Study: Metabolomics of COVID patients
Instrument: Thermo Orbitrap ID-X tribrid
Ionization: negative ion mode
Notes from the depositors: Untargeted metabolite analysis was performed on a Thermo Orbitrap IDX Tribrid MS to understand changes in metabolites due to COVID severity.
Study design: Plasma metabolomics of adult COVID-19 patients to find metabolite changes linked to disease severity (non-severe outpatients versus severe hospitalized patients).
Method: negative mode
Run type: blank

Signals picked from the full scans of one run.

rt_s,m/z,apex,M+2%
646,219.0000,1.7e4,-
646,159.8903,1.5e4,-
646,289.0043,1.4e4,-
647,142.9785,2.4e4,-
647,365.0158,2.2e4,-
647,403.0116,1.9e4,-
647,464.9877,1.7e4,-
647,353.1925,1.4e4,-
647,583.0263,1.4e4,-
647,118.9216,4.9e4,-
647,313.0714,4.7e4,-
647,390.2676,2.0e4,-
647,268.9480,1.9e4,-
647,244.9190,1.9e4,-
647,306.9924,1.7e4,-
647,404.9201,1.7e4,-
647,329.1531,1.7e4,-
647,229.0488,1.4e4,-
647,137.0214,1.4e4,-
647,456.2269,4.8e4,-
647,398.9976,2.1e4,-
647,341.1716,1.8e4,-
647,230.9822,1.6e4,-
647,359.0053,1.6e4,-
648,131.9445,4.2e4,-
648,206.9837,1.7e4,-
648,436.9939,1.5e4,-
648,205.0045,1.8e4,-
648,345.1476,1.6e4,-
648,372.9825,1.6e4,-
648,268.9992,1.5e4,-
648,468.9999,1.5e4,-
648,515.0032,1.5e4,-
648,455.2565,1.4e4,-
649,100.9345,2.0e4,-
649,412.9955,1.5e4,-
649,357.1829,1.5e4,-
649,117.9165,2.6e4,-
649,325.2675,2.0e4,-
649,465.2962,1.8e4,-
649,317.0156,1.8e4,-
649,229.9320,1.7e4,-
649,472.2213,1.7e4,-
649,173.0780,1.5e4,-
649,383.3082,1.4e4,-
649,97.0638,1.3e4,-
650,146.9201,2.3e5,-
650,263.0055,1.8e4,-
650,287.1071,1.8e4,-
650,343.9870,1.5e4,-
650,511.0286,1.4e4,-
650,278.8686,2.5e4,-
650,174.9565,2.2e4,-
650,330.9947,1.7e4,-
650,343.0112,1.5e4,-
650,117.0168,1.5e4,-
650,116.9283,3.5e4,-
650,174.9564,2.8e4,-
650,379.1477,2.0e4,-
650,452.9877,2.0e4,-
650,309.2366,1.7e4,-
650,446.9975,1.6e4,-
650,336.9850,1.5e4,-
650,528.8586,1.5e4,-
650,357.0082,1.4e4,-
650,470.9979,1.4e4,-
650,258.9752,1.4e4,-
651,146.9201,2.7e5,-
651,145.9203,8.3e4,-
651,353.1924,1.6e4,-
651,547.0089,1.5e4,-
652,150.9130,1.4e4,-
652,284.9253,1.4e4,-
652,126.9022,1.4e4,-
652,232.8861,1.3e4,-
652,485.0133,1.4e4,-
652,297.0100,1.9e4,-
652,372.9823,1.8e4,-
652,325.8990,1.4e4,-
652,447.8996,1.3e4,-
653,196.9174,2.0e4,-
653,451.2967,2.0e4,-
653,230.9818,1.8e4,-
653,256.9991,1.7e4,-
653,569.0110,1.6e4,-
653,524.8377,1.5e4,-
653,182.9843,3.1e4,-
653,367.2559,1.6e4,-
653,453.0076,1.5e4,-
653,213.0103,1.5e4,-
653,390.8514,1.5e4,-
653,249.0099,1.5e4,-
653,250.9817,1.4e4,-
653,461.0134,1.3e4,-
654,437.2813,2.9e4,-
654,257.0973,1.7e4,-
654,411.3389,2.9e4,-
654,224.9934,1.4e4,-
655,328.8821,4.2e4,-
655,146.9201,2.2e5,-
655,336.9851,1.9e4,-
655,474.2756,1.8e4,-
655,326.9998,1.8e4,-
655,397.0017,1.7e4,-
655,200.9935,1.6e4,-
655,285.0101,1.6e4,-
655,381.3290,7.7e4,-
655,342.9920,1.8e4,-
655,465.2961,1.6e4,-
655,347.9025,1.6e4,-
655,393.0076,1.5e4,-
655,274.9505,1.4e4,-
655,421.2868,1.4e4,-
655,241.1392,1.4e4,-
656,339.0004,2.0e4,-
656,315.0201,1.7e4,-
656,271.1126,1.6e4,-
656,418.9863,1.6e4,-
656,355.2775,1.4e4,-
656,289.0035,1.4e4,-
656,418.8852,3.6e4,-
656,229.1393,1.5e4,-
656,335.2517,1.4e4,-
657,131.9415,4.7e5,-
657,382.3323,1.8e4,-
657,319.0115,1.7e4,-
657,528.8587,1.6e4,-
657,351.0370,1.5e4,-
657,113.9238,4.5e4,-
657,504.2466,3.0e4,-
657,244.9422,2.2e4,-
657,340.9765,1.8e4,-
657,270.9751,1.5e4,-
657,427.0113,1.5e4,-
657,416.9879,1.4e4,-
657,230.8863,1.4e4,-
658,444.8717,1.8e4,-
658,94.9930,1.6e4,-
658,515.0031,1.5e4,-
658,185.0777,1.4e4,-
658,394.9859,1.4e4,-
658,114.9873,1.7e4,-
658,431.0047,1.6e4,-
658,103.0378,1.6e4,-
658,266.1453,1.4e4,-
659,476.8496,3.2e4,-
659,101.9279,2.3e4,-
659,449.3024,2.1e4,-
659,638.8207,1.7e4,-
659,274.9892,1.7e4,-
659,301.0044,1.6e4,-
659,522.9896,1.5e4,-
659,533.0305,1.5e4,-
659,224.9934,1.4e4,-
659,446.9975,1.4e4,-
659,166.9888,1.6e4,-
659,477.0066,1.4e4,-
659,341.1715,1.4e4,-
659,412.9955,1.4e4,-
660,200.9935,1.7e4,-
660,231.0821,1.4e4,-
660,146.9201,2.3e5,-
660,449.3171,2.1e4,-
660,356.9903,1.9e4,-
660,229.1029,1.5e4,-
660,143.0682,1.3e4,-
661,486.8712,3.7e4,-
661,365.0157,1.9e4,-
661,435.3019,1.6e4,-
661,294.9753,1.6e4,-
661,395.3443,1.5e4,-
661,398.9974,1.4e4,-
661,405.2559,1.5e4,-
661,379.0115,1.3e4,-
661,100.9240,4.0e5,-
661,132.9396,1.1e5,-
661,218.9836,2.5e4,-
661,399.0173,1.7e4,-
661,551.0208,1.6e4,-
661,313.2315,1.5e4,-
661,436.9939,1.5e4,-
661,481.0187,1.4e4,-
661,269.0156,1.4e4,-
662,244.9970,1.7e4,-
662,410.9979,1.5e4,-
662,257.0973,1.5e4,-
662,418.9862,1.3e4,-
663,174.9477,2.2e4,-
663,353.1924,1.7e4,-
663,359.0054,1.7e4,-
663,258.9751,1.6e4,-
663,479.0229,1.5e4,-
663,289.1228,1.4e4,-
663,229.1393,1.4e4,-
663,453.0072,1.7e4,-
663,372.9825,1.4e4,-
663,116.9278,3.1e4,-
663,244.9975,1.7e4,-
663,159.8903,1.6e4,-
663,185.0778,1.4e4,-
